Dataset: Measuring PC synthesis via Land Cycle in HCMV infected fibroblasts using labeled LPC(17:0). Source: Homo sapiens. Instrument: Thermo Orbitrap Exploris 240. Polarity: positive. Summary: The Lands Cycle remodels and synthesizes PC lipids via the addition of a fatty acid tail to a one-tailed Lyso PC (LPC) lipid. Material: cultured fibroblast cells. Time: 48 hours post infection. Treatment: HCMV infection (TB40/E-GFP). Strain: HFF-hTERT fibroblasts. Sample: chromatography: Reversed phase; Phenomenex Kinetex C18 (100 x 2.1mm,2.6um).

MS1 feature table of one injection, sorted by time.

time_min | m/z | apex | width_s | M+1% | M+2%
13.62 | 623.5758 | 1.3e5 | 6 | 54 | -
13.63 | 731.6671 | 5.3e5 | 5 | 67 | 15
13.63 | 810.8057 | 3.7e5 | 5 | 66 | 21
13.63 | 927.8124 | 3.2e5 | 5 | 59 | 22
13.63 | 726.7118 | 2.3e5 | 4 | 72 | -
13.63 | 998.8890 | 1.9e5 | 9 | - | -
13.63 | 993.9390 | 1.2e5 | 4 | - | -
13.63 | 992.9355 | 1.1e5 | 4 | - | -
13.63 | 964.9044 | 8.3e4 | 4 | 88 | -
13.63 | 1082.9831 | 8.1e4 | 9 | 67 | -
13.65 | 1466.3621 | 1.4e5 | 3 | - | -
13.65 | 918.8838 | 6.4e4 | 6 | - | -
13.66 | 834.8053 | 2.0e5 | 7 | 48 | -
13.66 | 649.5914 | 1.9e5 | 7 | 48 | -
13.66 | 974.9100 | 1.5e5 | 8 | 79 | 26
13.66 | 1034.9736 | 1.5e5 | 6 | - | -
13.66 | 862.8572 | 1.4e5 | 5 | 38 | -
13.66 | 1404.2273 | 1.2e5 | 13 | 55 | -
13.68 | 822.8052 | 7.7e5 | 6 | 66 | 24
13.68 | 794.7739 | 6.6e5 | 6 | 57 | 17
13.68 | 779.7372 | 2.7e5 | 5 | 73 | 24
13.68 | 825.6698 | 2.2e5 | 4 | 52 | -
13.68 | 735.7001 | 1.2e5 | 4 | - | -
13.68 | 1572.5194 | 1.1e5 | 4 | 76 | -
13.68 | 990.9570 | 1.0e5 | 4 | 81 | -
13.68 | 815.6409 | 1.0e5 | 4 | 55 | -
13.68 | 766.7430 | 9.0e4 | 5 | 57 | -
13.68 | 1059.0036 | 8.3e4 | 7 | 86 | -
13.68 | 1508.3507 | 8.1e4 | 4 | - | -
13.69 | 773.6563 | 7.5e5 | 6 | 61 | 12
13.69 | 1492.3773 | 6.7e5 | 4 | 115 | 70
13.69 | 1487.4221 | 4.9e5 | 4 | 112 | 69
13.69 | 953.8285 | 2.3e5 | 6 | 65 | 26
13.69 | 808.7894 | 2.0e5 | 6 | 73 | -
13.69 | 1147.9593 | 1.5e5 | 5 | 67 | 34
13.69 | 1018.9514 | 1.4e5 | 5 | 65 | -
13.69 | 1509.3536 | 1.2e5 | 3 | - | -
13.69 | 842.6598 | 1.0e5 | 5 | - | -
13.69 | 990.9201 | 8.4e4 | 4 | 71 | -
13.69 | 1018.9872 | 8.1e4 | 3 | 67 | -
13.69 | 912.8514 | 7.0e4 | 4 | - | -
13.70 | 1032.9669 | 4.6e5 | 7 | 82 | -
13.70 | 828.7583 | 1.4e5 | 6 | 63 | -
13.70 | 1403.2215 | 1.3e5 | 21 | - | -
13.70 | 999.8919 | 1.2e5 | 11 | - | -
13.70 | 1097.0202 | 9.0e4 | 8 | 57 | -
13.70 | 700.2516 | 7.3e4 | 21 | - | -
13.72 | 1012.9241 | 1.3e5 | 12 | 66 | -
13.72 | 1165.8240 | 1.1e5 | 3 | 111 | -
13.72 | 1024.9043 | 7.4e4 | 7 | 75 | -
13.74 | 936.8938 | 3.3e5 | 6 | 64 | 21
13.74 | 1020.9881 | 1.7e5 | 5 | 80 | -
13.74 | 1000.9253 | 8.3e4 | 8 | - | -
13.74 | 941.8501 | 7.8e4 | 3 | - | -
13.77 | 799.6720 | 2.1e5 | 5 | 47 | -
13.77 | 848.8206 | 1.8e5 | 6 | 65 | -
13.77 | 820.7897 | 1.4e5 | 5 | 62 | -
13.77 | 805.7534 | 9.4e4 | 5 | 67 | -
13.79 | 1047.0039 | 5.5e5 | 7 | 67 | 28
13.79 | 974.8888 | 2.0e5 | 7 | 88 | 29
13.79 | 1032.9884 | 1.2e5 | 7 | 82 | -
13.79 | 1058.9828 | 1.1e5 | 7 | 79 | -
13.79 | 1004.9567 | 7.1e4 | 7 | 83 | -
13.80 | 967.8656 | 2.2e5 | 6 | 64 | 24
13.80 | 1038.9408 | 6.2e4 | 14 | 75 | -
13.81 | 854.7736 | 4.1e5 | 5 | 66 | 22
13.81 | 938.8666 | 2.5e5 | 5 | 70 | 23
13.81 | 859.7290 | 1.6e5 | 5 | 79 | -
13.81 | 936.8729 | 9.1e4 | 7 | - | -
13.84 | 1030.9726 | 8.1e4 | 5 | 94 | -
13.85 | 1073.0200 | 6.3e5 | 6 | 71 | 31
13.85 | 993.8809 | 2.1e5 | 7 | 85 | 25
13.85 | 1059.0040 | 1.4e5 | 5 | 62 | -
13.85 | 1429.2404 | 1.0e5 | 18 | - | -
13.87 | 759.6983 | 1.2e5 | 4 | 67 | -
13.87 | 838.8371 | 9.4e4 | 3 | - | -
13.87 | 1009.8549 | 6.9e4 | 7 | 80 | -
13.87 | 1202.8336 | 6.4e4 | 3 | 191 | -
13.88 | 754.7433 | 7.9e4 | 4 | - | -
13.90 | 766.7428 | 5.1e5 | 5 | 59 | 17
13.90 | 771.6981 | 5.0e5 | 6 | 64 | 14
13.90 | 850.8363 | 4.7e5 | 5 | 67 | 20
13.90 | 804.7583 | 2.1e5 | 5 | 57 | -
13.90 | 888.8519 | 1.3e5 | 6 | 70 | -
13.90 | 1430.2437 | 1.0e5 | 21 | 88 | -
13.90 | 809.7139 | 9.9e4 | 5 | - | -
13.90 | 787.6722 | 8.9e4 | 5 | 72 | -
13.90 | 810.7173 | 8.3e4 | 4 | - | -
13.90 | 808.7899 | 6.4e4 | 4 | - | -
13.91 | 1000.9047 | 1.4e5 | 7 | 85 | 31
13.91 | 1084.9984 | 7.2e4 | 6 | 78 | -
13.91 | 484.2752 | 6.3e4 | 72 | - | -
13.92 | 1014.9412 | 3.3e5 | 7 | 58 | 25
13.92 | 1099.0357 | 1.5e5 | 8 | 105 | 36
13.92 | 1019.8965 | 7.3e4 | 7 | 69 | -
13.96 | 924.8726 | 2.2e5 | 5 | 69 | -
13.96 | 1004.9928 | 8.8e4 | 6 | 81 | -
13.96 | 1061.0192 | 6.3e4 | 7 | 68 | -
13.96 | 1432.2580 | 6.2e4 | 17 | - | -
13.98 | 1008.9671 | 1.4e5 | 4 | 77 | -
13.98 | 920.8988 | 1.1e5 | 5 | 80 | -
13.98 | 929.8282 | 7.6e4 | 5 | - | -
13.98 | 831.7776 | 6.1e4 | 4 | - | -
13.99 | 976.9253 | 1.1e5 | 7 | 65 | -
13.99 | 830.7739 | 6.8e4 | 6 | - | -
14.00 | 1020.9670 | 6.4e4 | 3 | - | -
14.02 | 950.8887 | 5.3e5 | 5 | 75 | 29
14.02 | 1034.9825 | 2.7e5 | 5 | 71 | 30
14.02 | 955.8443 | 1.3e5 | 5 | 66 | -
14.02 | 1031.0088 | 8.3e4 | 6 | 62 | -
14.02 | 1002.9410 | 8.2e4 | 7 | 88 | -
14.03 | 946.9149 | 1.0e5 | 7 | 66 | -
14.03 | 1040.9562 | 6.3e4 | 12 | 71 | -
14.06 | 824.8221 | 2.3e5 | 5 | 67 | -
14.06 | 976.9043 | 1.9e5 | 6 | 81 | 29
14.07 | 775.6722 | 2.1e5 | 5 | 58 | -
14.07 | 796.7898 | 1.7e5 | 5 | 65 | -
14.07 | 1497.4122 | 1.3e5 | 3 | - | -
14.07 | 1060.9977 | 8.1e4 | 5 | - | -
14.07 | 810.8052 | 6.5e4 | 4 | - | -
14.09 | 1522.4242 | 2.9e5 | 3 | 106 | 63
14.09 | 1517.4686 | 2.2e5 | 3 | 92 | 59
14.09 | 940.8833 | 9.3e4 | 5 | - | -
14.09 | 1601.5617 | 8.3e4 | 3 | 103 | -
14.09 | 1175.9901 | 6.3e4 | 4 | - | -
14.10 | 822.8051 | 5.5e5 | 5 | 70 | -
14.10 | 1543.4846 | 2.2e5 | 4 | 106 | 60
14.10 | 836.8204 | 1.9e5 | 7 | 74 | -
14.10 | 856.7890 | 1.7e5 | 5 | 69 | -
14.10 | 853.7010 | 1.6e5 | 4 | 53 | -
14.10 | 763.7311 | 1.2e5 | 7 | 59 | -
14.10 | 1018.9877 | 8.5e4 | 4 | - | -
14.10 | 870.6912 | 7.8e4 | 4 | - | -
14.10 | 861.7446 | 7.3e4 | 3 | - | -
14.10 | 844.6757 | 6.6e4 | 3 | - | -
14.11 | 850.8361 | 7.5e5 | 6 | 60 | 19
14.11 | 801.6875 | 5.3e5 | 6 | 61 | 16
14.11 | 964.9254 | 3.6e5 | 5 | 74 | 27
14.11 | 807.7689 | 3.4e5 | 6 | 60 | 17
14.11 | 1548.4399 | 3.1e5 | 4 | 121 | 77
14.11 | 1176.9937 | 8.7e4 | 5 | - | -
14.11 | 969.8821 | 6.7e4 | 3 | - | -
14.11 | 1627.5783 | 6.2e4 | 4 | 143 | -
14.13 | 1049.0197 | 2.3e5 | 5 | 72 | 33
14.13 | 862.8362 | 1.6e5 | 6 | 67 | -
14.13 | 1276.8539 | 1.1e5 | 4 | 101 | -
14.13 | 1458.2750 | 7.8e4 | 18 | - | -
14.14 | 1061.0194 | 1.1e5 | 5 | 81 | -
14.16 | 1002.9202 | 7.0e4 | 7 | - | -
14.17 | 1075.0357 | 5.0e5 | 6 | 77 | 29
14.17 | 995.8963 | 1.9e5 | 6 | 70 | -
14.18 | 806.7741 | 1.8e5 | 6 | 55 | -
14.18 | 811.7295 | 1.3e5 | 5 | 65 | -
14.18 | 1457.2716 | 7.8e4 | 21 | - | -
14.20 | 1101.0512 | 2.4e5 | 7 | 87 | 30
14.20 | 890.8674 | 1.6e5 | 6 | 70 | -
14.21 | 882.8048 | 2.1e5 | 5 | 75 | 28
14.21 | 966.8990 | 1.3e5 | 6 | 72 | 44
14.21 | 887.7603 | 9.2e4 | 5 | 72 | -
14.21 | 625.2362 | 7.5e4 | 21 | - | -
14.22 | 1016.9567 | 3.9e5 | 7 | 73 | 33
14.22 | 1021.9121 | 8.9e4 | 7 | 77 | -
14.25 | 1042.9726 | 8.0e4 | 10 | 86 | -
14.27 | 1028.9361 | 6.8e4 | 4 | 84 | -
14.28 | 852.8520 | 1.0e5 | 5 | 61 | -
14.28 | 904.8310 | 7.5e4 | 8 | - | -
14.28 | 768.7587 | 6.8e4 | 4 | - | -
14.29 | 878.8675 | 2.2e5 | 6 | 58 | 22
14.29 | 799.7294 | 1.7e5 | 7 | 65 | 23
14.29 | 773.7139 | 1.2e5 | 5 | 67 | -
14.29 | 1459.2832 | 8.7e4 | 22 | 53 | -
14.29 | 866.8679 | 8.4e4 | 3 | - | -
14.29 | 916.8830 | 7.1e4 | 3 | 79 | -
14.29 | 837.7449 | 6.5e4 | 4 | - | -
14.29 | 782.7742 | 6.3e4 | 4 | - | -
14.29 | 1127.0665 | 6.1e4 | 7 | 71 | -
14.31 | 794.7741 | 1.8e5 | 6 | 68 | -
14.31 | 832.7897 | 1.1e5 | 5 | 67 | -
14.32 | 1033.0244 | 8.4e4 | 6 | 57 | -
14.32 | 948.9305 | 8.3e4 | 7 | 61 | -
14.37 | 1351.3728 | 9.1e4 | 4 | 155 | -
14.37 | 979.9235 | 7.5e4 | 4 | - | -
14.37 | 1354.3714 | 6.4e4 | 3 | - | -
14.39 | 978.9200 | 7.4e4 | 5 | - | -
14.40 | 858.8048 | 7.5e4 | 4 | 77 | -
14.43 | 1004.9358 | 7.7e4 | 7 | 75 | -
14.46 | 992.9568 | 1.6e5 | 5 | 99 | 27
14.46 | 1286.0069 | 1.4e5 | 4 | 72 | -
14.47 | 1281.0520 | 4.2e5 | 5 | 117 | 47
14.47 | 1365.1459 | 1.7e5 | 5 | 93 | 46
14.47 | 1077.0511 | 1.2e5 | 5 | 71 | -
14.48 | 852.8522 | 2.7e5 | 5 | 61 | 18
14.48 | 803.7034 | 2.0e5 | 5 | 65 | -
14.48 | 824.8209 | 2.0e5 | 4 | 72 | -
14.48 | 1552.4709 | 7.6e4 | 3 | 148 | -
14.50 | 864.8518 | 9.6e4 | 5 | 57 | -
14.50 | 838.8363 | 7.8e4 | 3 | 70 | -
14.50 | 851.8399 | 6.9e4 | 3 | - | -
14.50 | 1387.8810 | 6.2e4 | 3 | 114 | -
14.51 | 892.8831 | 6.9e5 | 5 | 66 | 23
